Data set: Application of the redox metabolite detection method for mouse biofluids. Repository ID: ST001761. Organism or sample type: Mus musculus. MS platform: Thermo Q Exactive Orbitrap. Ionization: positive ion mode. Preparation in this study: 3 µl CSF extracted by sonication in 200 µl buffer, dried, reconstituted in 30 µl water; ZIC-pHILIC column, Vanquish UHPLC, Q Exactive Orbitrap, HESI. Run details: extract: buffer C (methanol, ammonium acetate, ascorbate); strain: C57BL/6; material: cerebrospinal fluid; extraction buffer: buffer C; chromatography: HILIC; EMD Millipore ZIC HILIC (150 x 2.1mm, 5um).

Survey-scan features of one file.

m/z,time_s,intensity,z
142.086,871,2.5e4,-
327.253,871,2.3e4,-
137.071,871,2.2e4,-
199.133,871,2.0e4,-
197.008,872,3.9e4,-
106.086,872,3.6e4,-
251.070,872,2.5e4,-
185.165,872,2.1e4,-
101.107,872,2.0e4,-
191.128,872,2.0e4,-
148.025,874,2.7e4,-
155.982,874,2.3e4,-
222.112,874,2.1e4,-
157.086,875,2.7e4,-
220.182,875,2.6e4,-
166.064,875,1.9e4,-
260.912,877,2.4e4,-
424.363,878,2.6e4,-
142.134,878,2.0e4,-
116.002,878,1.9e4,-
130.097,880,4.2e4,-
175.126,880,3.1e4,-
378.900,880,2.3e4,-
364.136,880,2.3e4,-
472.339,880,2.0e4,-
279.180,880,1.9e4,-
197.101,882,6.4e4,-
185.153,882,2.0e4,-
100.024,883,3.8e4,-
239.128,883,2.9e4,-
220.919,883,2.8e4,-
708.487,883,2.6e4,-
194.154,883,2.3e4,-
219.083,883,2.3e4,-
227.200,883,2.1e4,-
448.349,883,1.9e4,-
184.130,885,7.9e4,-
158.092,885,5.0e4,-
116.071,885,3.5e4,-
274.910,885,3.4e4,-
